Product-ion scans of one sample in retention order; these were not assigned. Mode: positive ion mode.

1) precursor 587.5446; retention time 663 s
587.546 / 100; 585.536 / 10; 472.385 / 10; 420.878 / 10; 381.184 / 12; 367.941 / 10; 320.857 / 11; 313.898 / 10; 312.972 / 10; 282.287 / 10; 276.869 / 10; 265.137 / 10; 229.097 / 12; 217.067 / 11; 216.906 / 20; 190.007 / 10; 177.101 / 11; 162.988 / 12; 150.918 / 11; 138.148 / 14; 109.061 / 12; 90.958 / 12

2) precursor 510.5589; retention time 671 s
510.557 / 100; 508.575 / 37; 493.550 / 7; 492.543 / 29; 454.490 / 7; 353.942 / 10; 313.952 / 7; 310.338 / 7; 286.309 / 11; 282.306 / 16; 259.275 / 12; 256.250 / 7; 255.277 / 10; 254.280 / 16; 242.836 / 8; 229.086 / 7; 228.956 / 8; 221.767 / 8; 190.007 / 9; 162.043 / 13; 144.140 / 7; 103.989 / 8

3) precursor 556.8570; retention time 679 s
536.588 / 86; 487.362 / 72; 459.321 / 82; 455.155 / 72; 444.300 / 83; 435.075 / 83; 387.091 / 75; 381.989 / 80; 365.156 / 70; 323.946 / 97; 297.080 / 82; 295.906 / 83; 255.973 / 76; 251.004 / 77; 223.868 / 89; 195.052 / 86; 175.023 / 70; 164.952 / 93; 158.948 / 80; 146.995 / 100; 132.973 / 94; 90.954 / 87

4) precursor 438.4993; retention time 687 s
438.500 / 100; 417.725 / 6; 313.167 / 6; 292.302 / 6; 259.142 / 8; 255.046 / 7; 228.190 / 7; 227.191 / 7; 220.948 / 6; 195.966 / 7; 184.196 / 6; 180.174 / 7; 177.995 / 7; 170.023 / 6; 152.950 / 6; 146.998 / 6; 134.998 / 8; 134.982 / 12; 124.071 / 7; 122.053 / 6; 90.965 / 7; 87.960 / 7

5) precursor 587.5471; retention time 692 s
587.546 / 100; 564.952 / 11; 521.964 / 13; 385.206 / 11; 353.899 / 11; 295.896 / 17; 275.127 / 11; 260.806 / 11; 255.056 / 11; 252.908 / 12; 221.910 / 11; 216.913 / 51; 206.893 / 11; 191.059 / 12; 190.998 / 14; 162.982 / 12; 160.020 / 14; 158.949 / 22; 137.095 / 13; 134.994 / 13; 130.150 / 10; 103.992 / 14

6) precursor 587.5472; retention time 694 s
587.543 / 100; 381.139 / 10; 316.016 / 9; 314.079 / 12; 267.903 / 9; 256.977 / 9; 254.938 / 10; 226.941 / 26; 222.965 / 9; 218.915 / 12; 216.914 / 24; 206.887 / 10; 194.018 / 10; 189.219 / 9; 176.058 / 9; 162.986 / 10; 158.947 / 20; 146.999 / 9; 133.995 / 9; 117.086 / 15; 90.959 / 9; 80.929 / 9

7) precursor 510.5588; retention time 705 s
510.557 / 100; 508.664 / 10; 508.542 / 17; 493.558 / 16; 439.228 / 10; 408.464 / 12; 383.334 / 10; 318.991 / 12; 298.171 / 11; 286.305 / 13; 282.305 / 14; 269.285 / 10; 268.297 / 12; 257.254 / 11; 255.269 / 14; 255.039 / 10; 254.277 / 26; 247.042 / 10; 218.908 / 11; 184.887 / 10; 177.091 / 10; 88.053 / 11

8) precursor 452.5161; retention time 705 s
452.517 / 100; 450.452 / 11; 450.376 / 13; 450.296 / 15; 395.195 / 14; 392.276 / 13; 385.165 / 15; 365.214 / 14; 317.204 / 11; 283.258 / 13; 273.171 / 14; 236.111 / 14; 226.939 / 12; 200.234 / 12; 188.015 / 13; 158.956 / 11; 154.998 / 13; 152.948 / 11; 149.007 / 13; 125.067 / 12; 106.931 / 20; 90.956 / 13

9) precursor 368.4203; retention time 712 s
368.419 / 100; 341.187 / 8; 326.136 / 7; 325.326 / 11; 324.317 / 12; 319.759 / 11; 313.171 / 11; 303.862 / 7; 299.267 / 9; 274.102 / 12; 257.124 / 8; 230.129 / 15; 200.862 / 9; 200.142 / 10; 176.055 / 10; 162.988 / 9; 161.124 / 9; 161.076 / 10; 147.101 / 10; 145.068 / 11; 121.091 / 13; 95.069 / 11

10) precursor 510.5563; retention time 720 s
510.553 / 75; 508.544 / 100; 508.483 / 7; 492.527 / 6; 463.334 / 6; 387.200 / 7; 382.065 / 6; 312.326 / 6; 287.138 / 7; 286.302 / 6; 284.285 / 15; 283.321 / 11; 282.307 / 9; 257.265 / 6; 256.254 / 15; 254.275 / 6; 213.102 / 6; 176.052 / 6; 162.984 / 6; 132.968 / 6; 90.959 / 6; 60.909 / 6

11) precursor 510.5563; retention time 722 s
510.557 / 100; 508.540 / 92; 493.536 / 11; 492.553 / 11; 464.528 / 7; 383.014 / 8; 284.936 / 8; 284.283 / 17; 258.270 / 18; 257.272 / 7; 256.258 / 11; 254.276 / 21; 238.981 / 8; 195.102 / 7; 183.201 / 7; 176.055 / 7; 158.951 / 8; 158.139 / 8; 147.004 / 7; 140.060 / 7; 102.077 / 10; 90.959 / 9

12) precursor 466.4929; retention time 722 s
466.495 / 100; 377.262 / 12; 355.128 / 12; 324.331 / 12; 284.282 / 10; 271.268 / 10; 270.270 / 13; 256.282 / 13; 251.114 / 11; 242.241 / 25; 232.974 / 10; 228.216 / 14; 227.196 / 11; 216.002 / 10; 214.203 / 20; 196.852 / 11; 185.875 / 12; 150.047 / 10; 134.990 / 10; 90.959 / 10; 80.925 / 11; 75.932 / 18

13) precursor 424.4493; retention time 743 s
424.447 / 100; 404.253 / 8; 326.115 / 8; 322.149 / 9; 265.038 / 10; 256.250 / 21; 240.302 / 9; 231.049 / 8; 230.062 / 11; 228.223 / 12; 214.084 / 10; 200.186 / 12; 200.136 / 9; 195.951 / 8; 187.163 / 10; 184.890 / 10; 172.159 / 9; 162.985 / 9; 162.036 / 11; 133.071 / 11; 103.993 / 9; 102.076 / 10

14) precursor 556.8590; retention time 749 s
553.383 / 34; 510.552 / 42; 509.544 / 56; 508.542 / 82; 499.146 / 32; 385.143 / 36; 371.151 / 34; 369.841 / 34; 347.017 / 30; 328.193 / 35; 287.958 / 38; 285.897 / 31; 284.907 / 47; 267.224 / 29; 226.942 / 100; 216.914 / 89; 216.886 / 39; 196.859 / 37; 190.005 / 46; 168.033 / 30; 131.061 / 30; 119.982 / 32

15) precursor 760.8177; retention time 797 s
758.633 / 6; 705.476 / 8; 498.946 / 6; 480.135 / 7; 454.859 / 7; 440.871 / 6; 430.919 / 6; 421.337 / 7; 362.917 / 8; 352.887 / 7; 334.297 / 6; 324.254 / 6; 315.140 / 6; 301.824 / 6; 282.275 / 7; 226.943 / 13; 184.104 / 8; 184.063 / 100; 158.953 / 10; 124.987 / 6; 107.988 / 6; 87.071 / 6

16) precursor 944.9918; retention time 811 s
944.989 / 100; 893.623 / 45; 815.097 / 44; 811.574 / 54; 805.477 / 43; 671.311 / 45; 666.329 / 49; 655.851 / 48; 622.269 / 48; 451.194 / 44; 404.004 / 43; 348.072 / 42; 347.209 / 53; 279.087 / 50; 216.926 / 52; 190.114 / 44; 178.050 / 41; 158.940 / 44; 155.074 / 50; 143.037 / 52; 136.065 / 43; 102.035 / 51

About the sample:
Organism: Homo sapiens
Mass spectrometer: maXis
Sample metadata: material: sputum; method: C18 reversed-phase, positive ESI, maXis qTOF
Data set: Cross Sectional CF Sputum Samples
